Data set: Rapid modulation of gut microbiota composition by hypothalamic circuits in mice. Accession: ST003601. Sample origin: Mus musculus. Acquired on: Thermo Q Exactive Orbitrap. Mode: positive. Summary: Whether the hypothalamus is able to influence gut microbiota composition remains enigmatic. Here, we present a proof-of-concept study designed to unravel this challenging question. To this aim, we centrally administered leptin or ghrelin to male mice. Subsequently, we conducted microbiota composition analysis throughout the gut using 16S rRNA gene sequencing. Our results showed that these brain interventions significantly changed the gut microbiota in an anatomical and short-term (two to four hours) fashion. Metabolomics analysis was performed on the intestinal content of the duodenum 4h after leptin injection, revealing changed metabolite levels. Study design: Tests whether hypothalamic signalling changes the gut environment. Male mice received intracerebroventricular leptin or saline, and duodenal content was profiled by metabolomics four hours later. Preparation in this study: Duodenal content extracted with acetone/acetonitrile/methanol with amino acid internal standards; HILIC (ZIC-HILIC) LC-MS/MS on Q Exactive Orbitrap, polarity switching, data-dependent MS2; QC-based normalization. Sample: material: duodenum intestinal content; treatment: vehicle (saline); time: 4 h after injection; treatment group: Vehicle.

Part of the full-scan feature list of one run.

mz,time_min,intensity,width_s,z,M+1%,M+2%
299.1386,1.70,1.3e5,23,-,-,-
229.1181,1.70,1.1e5,13,-,-,-
484.3632,1.75,6.5e5,20,1,25,-
479.2498,1.75,2.2e5,17,-,-,-
348.1582,1.75,1.8e5,30,-,-,-
202.1438,1.75,6.4e4,33,-,-,-
376.1533,1.81,1.6e6,10,1,17,-
154.0498,1.81,1.2e6,10,-,-,-
346.1968,1.81,1.1e6,13,-,-,-
261.1442,1.81,9.8e5,13,-,-,-
178.0896,1.81,4.5e5,13,-,-,-
432.2801,1.81,3.3e5,20,-,-,-
483.3173,1.81,1.3e5,26,-,-,-
287.1599,1.81,6.8e4,23,-,-,-
95.0566,1.81,4.2e4,59,-,-,-
533.3255,1.87,9.4e5,36,-,-,-
464.3002,1.87,7.3e5,13,-,-,-
142.1227,1.87,4.2e5,17,-,-,-
569.3652,1.87,3.4e5,17,-,-,-
326.2070,1.87,3.0e5,20,-,-,-
227.1388,1.87,2.9e5,13,-,-,-
245.1493,1.87,2.7e5,13,-,-,-
390.2358,1.87,2.7e5,13,-,-,-
184.0968,1.87,2.7e5,20,-,-,-
473.2966,1.87,2.7e5,17,-,-,-
272.1311,1.87,2.1e5,13,-,-,-
127.0866,1.87,2.0e5,43,-,-,-
586.3595,1.87,1.5e5,13,-,-,-
185.0920,1.87,1.3e5,13,-,-,-
416.2103,1.87,1.3e5,13,-,-,-
356.2175,1.87,1.3e5,30,-,-,-
446.2375,1.87,8.1e4,13,-,-,-
116.1070,1.87,4.9e4,17,-,-,-
419.1955,1.87,4.9e4,40,-,-,-
204.1054,1.92,1.8e6,13,-,-,-
385.2441,1.92,1.5e6,13,-,-,-
208.0637,1.92,1.4e6,17,-,-,-
234.1850,1.92,1.4e6,13,1,14,-
399.2597,1.92,1.1e6,17,-,-,-
316.1863,1.92,1.1e6,10,1,15,-
286.1758,1.92,9.9e5,13,-,-,-
176.0375,1.92,6.5e5,13,-,-,-
224.0763,1.92,5.0e5,13,-,-,-
453.3069,1.92,4.6e5,10,-,-,-
325.2119,1.92,4.4e5,17,-,-,-
277.1176,1.92,4.1e5,13,-,-,-
415.2547,1.92,4.0e5,26,1,21,-
154.0618,1.92,3.9e5,13,-,-,-
358.1967,1.92,3.9e5,13,-,-,-
114.0550,1.92,3.8e5,10,-,-,-
360.2120,1.92,3.7e5,13,-,-,-
361.1981,1.92,3.3e5,23,-,-,-
431.2320,1.92,3.2e5,10,-,-,-
206.0659,1.92,3.2e5,13,-,-,-
434.2493,1.92,3.2e5,17,-,-,-
247.1286,1.92,2.8e5,20,-,-,-
246.0963,1.92,2.6e5,17,-,-,-
290.1418,1.92,2.5e5,20,-,-,-
459.2808,1.92,2.1e5,13,-,-,-
444.2223,1.92,2.0e5,13,-,-,-
433.2108,1.92,1.9e5,10,-,-,-
514.3739,1.92,1.5e5,23,-,-,-
141.1134,1.92,1.4e5,50,-,-,-
512.3425,1.92,1.4e5,23,-,-,-
485.2964,1.92,1.4e5,13,-,-,-
214.1072,1.92,1.2e5,23,-,-,-
457.2656,1.92,1.1e5,53,-,-,-
463.2213,1.92,9.3e4,17,-,-,-
472.2219,1.92,8.9e4,23,-,-,-
224.1280,1.92,7.8e4,50,-,-,-
199.1077,1.92,7.6e4,40,-,-,-
91.0583,1.92,7.3e4,46,-,-,-
390.1686,1.92,6.9e4,23,-,-,-
269.1493,1.92,5.9e4,30,-,-,-
196.0969,1.92,5.8e4,37,-,-,-
176.0739,1.98,5.8e5,17,-,-,-
340.2226,1.98,3.0e5,20,-,-,-
413.2389,1.98,2.8e5,13,-,-,-
173.1285,1.98,2.8e5,13,-,-,-
528.3387,1.98,1.4e5,13,-,-,-
328.1863,1.98,1.4e5,33,-,-,-
476.3063,1.98,1.4e5,17,-,-,-
177.1637,1.98,1.3e5,17,-,-,-
166.1226,1.98,1.0e5,23,-,-,-
298.0965,2.03,1.2e6,10,-,-,-
417.2338,2.03,6.7e5,13,-,-,-
157.1052,2.03,6.7e5,13,-,-,-
344.2177,2.03,5.4e5,13,-,-,-
123.0854,2.03,3.4e5,23,-,-,-
172.0967,2.03,3.2e5,17,-,-,-
549.4156,2.03,3.0e5,17,2,51,-
188.0740,2.03,3.0e5,13,-,-,-
213.1232,2.03,2.1e5,20,-,-,-
471.2632,2.03,1.6e5,17,-,-,-
555.3491,2.03,1.2e5,23,-,-,-
168.1019,2.03,1.1e5,20,-,-,-
502.2864,2.03,6.4e4,33,-,-,-
148.1121,2.03,5.4e4,13,-,-,-
444.2449,2.09,1.5e6,10,1,21,-
249.0901,2.09,1.3e6,10,-,-,-
425.2390,2.09,9.9e5,13,-,-,-
844.6865,2.09,9.6e5,13,1,59,16
497.3582,2.09,9.2e5,13,-,-,-
669.4145,2.09,8.5e5,13,1,36,-
480.3316,2.09,4.6e5,13,-,-,-
332.1634,2.09,4.6e5,20,1,15,-
190.1073,2.09,4.5e5,27,-,-,-
185.1284,2.09,4.4e5,13,-,-,-
141.0038,2.09,4.1e5,13,-,-,-
466.3158,2.09,3.3e5,13,1,26,-
385.1854,2.09,2.2e5,10,-,-,-
155.1178,2.09,2.1e5,50,-,-,-
483.3429,2.09,2.1e5,13,-,-,-
399.2236,2.09,1.7e5,13,-,-,-
816.6549,2.09,1.7e5,13,-,-,-
842.6704,2.09,1.1e5,13,-,-,-
408.2927,2.14,1.3e6,13,-,-,-
183.1127,2.14,1.1e6,13,-,-,-
551.2854,2.14,9.6e5,13,-,-,-
164.0739,2.14,8.9e5,13,-,-,-
461.2714,2.14,5.9e5,10,-,-,-
387.2010,2.14,5.4e5,13,1,22,-
342.2019,2.14,4.8e5,17,-,-,-
441.2702,2.14,3.7e5,10,-,-,-
595.3801,2.14,2.4e5,13,-,-,-
790.6389,2.14,2.3e5,10,1,46,-
818.6707,2.14,2.1e5,13,1,42,-
552.3750,2.14,1.8e5,13,-,-,-
514.3221,2.14,1.1e5,40,-,-,-
650.3892,2.14,1.0e5,30,-,-,-
282.2789,2.14,4.3e4,59,-,-,-
195.0877,2.14,4.2e4,46,-,-,-
245.1858,2.14,3.7e4,27,-,-,-
178.1226,2.14,3.6e4,49,-,-,-
145.1084,2.14,3.5e4,43,-,-,-
85.0607,2.14,2.9e4,20,-,-,-
274.1394,2.20,1.5e6,10,-,-,-
144.9821,2.20,1.3e6,75,-,-,-
474.2377,2.20,1.3e6,10,1,21,-
291.1005,2.20,1.1e6,13,-,-,-
526.3231,2.20,8.8e5,13,-,-,-
884.5428,2.20,5.9e5,13,1,52,28
571.4288,2.20,3.1e5,13,2,64,-
332.1808,2.20,2.7e5,20,-,-,-
364.1863,2.20,2.4e5,17,-,-,-
762.6080,2.20,1.9e5,13,-,-,-
447.2595,2.20,1.5e5,17,-,-,-
520.3321,2.20,1.5e5,13,-,-,-
389.1848,2.20,1.4e5,13,-,-,-
169.0971,2.20,1.2e5,17,-,-,-
544.3136,2.20,6.8e4,36,-,-,-
385.2721,2.20,5.7e4,23,-,-,-
203.1389,2.20,4.5e4,59,-,-,-
136.1121,2.20,4.1e4,53,-,-,-
86.0236,2.20,4.0e4,53,-,-,-
222.1487,2.20,3.5e4,43,-,-,-
200.1645,2.20,3.5e4,27,-,-,-
515.2863,2.20,3.4e4,27,-,-,-
361.1964,2.26,9.0e5,17,-,-,-
597.3059,2.26,4.6e5,20,1,32,-
141.1022,2.26,3.4e5,20,-,-,-
250.0927,2.26,2.2e5,17,-,-,-
557.4133,2.26,1.6e5,13,2,74,-
298.1283,2.26,1.4e5,13,-,-,-
344.1812,2.26,1.4e5,20,-,-,-
288.1551,2.26,1.2e5,17,-,-,-
455.2496,2.26,8.2e4,13,-,-,-
158.0964,2.26,6.8e4,46,-,-,-
148.0967,2.26,4.9e4,148,-,-,-
413.2754,2.31,1.7e6,13,1,20,-
329.1526,2.31,3.6e5,23,1,16,-
443.2319,2.31,2.1e5,13,-,-,-
394.1964,2.31,1.1e5,20,-,-,-
427.2548,2.36,1.3e6,16,1,24,-
496.3123,2.36,1.2e6,13,1,29,-
217.1182,2.36,9.6e5,13,-,-,-
357.2128,2.36,7.9e5,30,1,16,-
836.5428,2.36,7.8e5,16,1,53,-
445.2654,2.36,3.8e5,13,1,16,-
248.1140,2.36,3.5e5,13,-,-,-
415.2546,2.36,3.2e5,13,-,-,-
482.3295,2.36,3.0e5,20,1,31,-
257.0917,2.36,2.5e5,40,1,15,-
189.1233,2.36,1.1e5,17,-,-,-
134.0811,2.36,1.0e5,20,-,-,-
366.1755,2.36,8.2e4,13,-,-,-
374.1628,2.36,8.2e4,13,-,-,-
175.1077,2.36,5.3e4,13,-,-,-
214.1437,2.36,4.3e4,23,-,-,-
358.1969,2.42,4.4e5,13,-,-,-
258.1446,2.42,3.7e5,13,-,-,-
264.1438,2.42,1.9e5,16,-,-,-
400.2633,2.42,1.8e5,27,-,-,-
392.1913,2.42,1.4e5,13,-,-,-
484.2763,2.42,1.4e5,13,-,-,-
83.0406,2.42,1.4e5,23,-,-,-
450.2693,2.42,1.1e5,26,-,-,-
176.0917,2.42,8.9e4,26,-,-,-
812.5421,2.42,8.2e4,13,-,-,-
210.1487,2.42,8.1e4,30,-,-,-
359.1918,2.47,6.0e5,13,-,-,-
486.2918,2.47,1.8e5,16,-,-,-
405.1683,2.47,1.4e5,13,-,-,-
180.0879,2.47,1.3e5,13,-,-,-
376.2185,2.47,1.3e5,13,-,-,-
418.2260,2.47,1.2e5,13,-,-,-
208.0966,2.47,8.5e4,16,-,-,-
123.0854,2.53,9.7e5,13,-,-,-
256.1289,2.53,7.1e5,13,-,-,-
593.4417,2.53,3.2e5,13,2,58,-
161.0920,2.53,2.2e5,16,-,-,-
185.0919,2.53,2.2e5,16,-,-,-
480.2775,2.53,1.7e5,20,1,33,-
133.0760,2.53,1.6e5,26,-,-,-
557.3615,2.53,1.5e5,13,-,-,-
573.3567,2.53,1.3e5,16,-,-,-
223.1691,2.53,9.0e4,13,-,-,-
794.5682,2.53,7.3e4,13,-,-,-
463.2216,2.53,6.4e4,13,-,-,-
448.2536,2.53,5.8e4,26,-,-,-
181.1334,2.53,4.7e4,43,-,-,-
642.4204,2.53,4.1e4,13,-,-,-
141.0658,2.53,3.4e4,20,-,-,-
550.3404,2.53,3.1e4,26,-,-,-
403.2182,2.58,1.7e6,13,1,17,-
529.2939,2.58,1.4e6,13,1,29,-
484.3127,2.58,1.0e6,13,1,28,-
524.3437,2.58,7.0e5,13,1,26,-
540.3385,2.58,6.4e5,16,1,23,-
272.1601,2.58,5.5e5,13,-,-,-
156.1382,2.58,3.3e5,16,-,-,-
788.5430,2.58,3.1e5,16,1,43,-
332.1633,2.58,2.6e5,20,-,-,-
431.2495,2.58,2.6e5,13,-,-,-
269.1856,2.58,2.5e5,13,-,-,-
147.0763,2.58,2.5e5,13,-,-,-
226.1436,2.58,2.4e5,16,-,-,-
202.1073,2.58,2.4e5,26,-,-,-
742.5375,2.58,2.3e5,16,1,46,-
770.5684,2.58,2.0e5,20,1,56,-
420.2448,2.58,2.0e5,20,-,-,-
790.5578,2.58,1.7e5,16,1,41,-
626.3874,2.58,1.4e5,23,-,-,-
579.4259,2.58,1.4e5,13,-,-,-
284.1600,2.58,1.2e5,16,-,-,-
326.2070,2.58,9.0e4,13,-,-,-
512.2677,2.58,8.8e4,13,-,-,-
443.2858,2.58,8.5e4,16,-,-,-
101.0419,2.58,7.7e4,13,-,-,-
337.2726,2.58,6.5e4,26,-,-,-
262.1282,2.58,6.1e4,13,-,-,-
556.3317,2.58,5.7e4,20,-,-,-
204.1229,2.58,5.7e4,13,-,-,-
172.1331,2.58,5.5e4,30,-,-,-
160.0968,2.58,4.2e4,26,-,-,-
111.0917,2.58,3.6e4,49,-,-,-
208.1192,2.58,3.4e4,33,-,-,-
472.2757,2.58,3.3e4,13,-,-,-
114.0621,2.58,3.3e4,46,-,-,-
110.0545,2.58,3.1e4,43,-,-,-
186.1489,2.58,3.1e4,36,-,-,-
188.1281,2.58,3.0e4,16,-,-,-
371.2284,2.64,1.2e6,16,1,17,-
512.3077,2.64,9.3e5,13,-,-,-
189.0869,2.64,5.4e5,10,-,-,-
769.4810,2.64,4.5e5,13,-,-,-
344.2176,2.64,4.3e5,20,-,-,-
411.2597,2.64,4.1e5,16,1,20,-
276.1010,2.64,2.9e5,20,-,-,-
207.0571,2.64,1.8e5,13,-,-,-
442.2650,2.64,1.6e5,13,-,-,-
375.1687,2.64,1.4e5,20,-,-,-
114.0550,2.64,1.4e5,16,-,-,-
303.1546,2.64,1.3e5,13,-,-,-
348.1471,2.64,1.1e5,16,-,-,-
315.1367,2.64,1.1e5,13,-,-,-
744.5527,2.64,1.0e5,26,-,-,-
318.1654,2.64,9.8e4,20,-,-,-
173.0849,2.64,9.2e4,13,-,-,-
81.0476,2.64,8.7e4,33,-,-,-
501.2903,2.64,7.1e4,16,-,-,-
429.2342,2.64,6.8e4,36,-,-,-
267.1717,2.64,5.4e4,66,-,-,-
130.1087,2.64,3.6e4,63,-,-,-
71.0604,2.64,3.6e4,39,-,-,-
167.1179,2.64,3.5e4,23,-,-,-
139.0501,2.69,1.4e5,19,-,-,-
121.0722,2.69,1.3e5,16,-,-,-
494.3111,2.69,1.3e5,13,-,-,-
282.0826,2.69,1.1e5,26,-,-,-
395.1809,2.69,1.0e5,13,-,-,-
628.4053,2.69,9.2e4,13,-,-,-
425.2753,2.69,7.9e4,26,-,-,-
112.0869,2.69,3.6e4,16,-,-,-
498.2879,2.75,1.6e6,29,1,30,-
513.2980,2.75,2.5e5,23,-,-,-
152.0541,2.75,2.2e5,13,-,-,-
430.2948,2.75,1.4e5,23,-,-,-
438.2690,2.75,1.1e5,26,-,-,-
367.1525,2.75,8.7e4,23,-,-,-
416.2133,2.80,1.3e6,13,1,21,-
130.0498,2.80,1.0e6,16,-,-,-
498.3239,2.80,5.3e5,13,1,25,-
718.5372,2.80,5.1e5,16,1,48,-
433.2414,2.80,4.1e5,23,1,19,-
300.1915,2.80,3.3e5,23,-,-,-
746.5684,2.80,3.2e5,26,1,50,-
346.1966,2.80,1.6e5,23,-,-,-
350.1704,2.80,1.6e5,13,-,-,-
245.0950,2.80,1.6e5,10,-,-,-
388.2068,2.80,1.2e5,36,-,-,-
171.0761,2.80,1.1e5,23,-,-,-
95.0570,2.80,4.9e4,66,-,-,-
659.3388,2.85,1.5e6,13,1,30,-
162.0492,2.85,1.2e6,16,-,-,-
162.1127,2.85,1.2e6,16,-,-,-
184.0602,2.85,8.4e5,16,1,10,-
627.3672,2.85,6.8e5,16,1,41,-
162.0701,2.85,6.0e5,13,-,-,-
294.2058,2.85,5.0e5,16,-,-,-
201.1232,2.85,3.9e5,13,-,-,-
228.0861,2.85,3.8e5,13,-,-,-
615.4548,2.85,3.8e5,13,2,64,-
510.3281,2.85,3.1e5,29,-,-,-
83.0803,2.85,2.3e5,29,-,-,-
70.0285,2.85,2.0e5,13,-,-,-
175.1072,2.85,1.9e5,16,-,-,-
403.2003,2.85,1.1e5,26,-,-,-
82.0526,2.85,1.1e5,170,-,-,-
327.1656,2.85,1.0e5,20,-,-,-
380.1921,2.85,8.9e4,16,-,-,-
199.1076,2.85,8.8e4,19,-,-,-
166.0497,2.85,8.3e4,23,-,-,-
146.0271,2.85,8.0e4,36,-,-,-
152.0584,2.85,7.9e4,29,-,-,-
722.4439,2.85,4.4e4,13,-,-,-
92.0368,2.85,3.8e4,56,-,-,-
118.0862,2.91,1.7e6,29,-,-,-
84.0807,2.91,1.6e6,95,-,-,-
163.0553,2.91,1.4e6,13,-,-,-
116.0528,2.91,1.4e6,16,-,-,-
114.0371,2.91,1.4e6,13,-,-,-
165.0618,2.91,1.2e6,13,-,-,-
661.3550,2.91,1.1e6,13,1,37,17
327.1004,2.91,1.0e6,13,1,12,-
122.0269,2.91,9.5e5,13,-,-,-
88.0392,2.91,8.1e5,26,-,-,-
290.1164,2.91,7.8e5,13,-,-,-
644.2727,2.91,7.5e5,13,-,-,-
203.0845,2.91,5.7e5,13,-,-,-
167.0645,2.91,4.2e5,13,-,-,-
203.1025,2.91,3.5e5,13,-,-,-
148.0416,2.91,3.2e5,13,-,-,-
428.2497,2.91,2.8e5,19,-,-,-
431.2319,2.91,2.8e5,10,-,-,-
86.9895,2.91,2.6e5,13,-,-,-
316.1863,2.91,2.5e5,23,-,-,-
73.0105,2.91,2.4e5,13,-,-,-
470.2968,2.91,2.0e5,19,-,-,-
601.4390,2.91,1.9e5,16,2,68,-
375.1292,2.91,1.6e5,16,-,-,-
187.1075,2.91,1.2e5,26,-,-,-
229.1181,2.91,9.6e4,16,-,-,-
209.0919,2.91,9.0e4,49,-,-,-
126.0341,2.91,8.9e4,13,-,-,-
106.0526,2.91,8.5e4,95,-,-,-
152.0816,2.91,8.5e4,16,-,-,-
173.0919,2.91,7.8e4,59,-,-,-
231.1701,2.91,7.0e4,78,-,-,-
131.0814,2.91,6.6e4,33,-,-,-
443.2494,2.91,6.4e4,33,-,-,-
153.1023,2.91,6.3e4,78,-,-,-
142.1263,2.91,5.7e4,20,-,-,-
72.0444,2.91,5.6e4,55,-,-,-
214.1073,2.91,5.5e4,36,-,-,-
68.0494,2.91,4.7e4,16,-,-,-
500.2486,2.96,1.6e6,16,1,27,-
130.0862,2.96,1.6e6,39,-,-,-
675.3337,2.96,9.8e5,20,1,39,12
482.2938,2.96,9.0e5,20,1,31,-
108.0682,2.96,6.2e5,191,-,-,-
343.1970,2.96,6.0e5,20,-,-,-
210.1486,2.96,5.6e5,16,-,-,-
162.1152,2.96,4.4e5,16,-,-,-
371.1917,2.96,2.6e5,13,-,-,-
108.0807,2.96,1.5e5,26,-,-,-
306.2787,2.96,9.0e4,42,-,-,-
513.3342,2.96,8.9e4,23,-,-,-
294.2271,2.96,6.6e4,128,-,-,-
131.1179,2.96,5.2e4,164,-,-,-
272.1601,3.02,8.2e5,13,1,14,-
120.0654,3.02,4.7e5,20,-,-,-
147.0761,3.02,1.8e5,20,-,-,-
215.1025,3.02,1.7e5,16,-,-,-
401.2389,3.02,1.3e5,42,-,-,-
317.1890,3.02,1.1e5,13,-,-,-
360.3618,3.07,1.5e6,10,-,-,-
83.0579,3.07,5.0e5,20,-,-,-
286.1759,3.07,3.1e5,23,-,-,-
311.1962,3.07,2.4e5,13,-,-,-
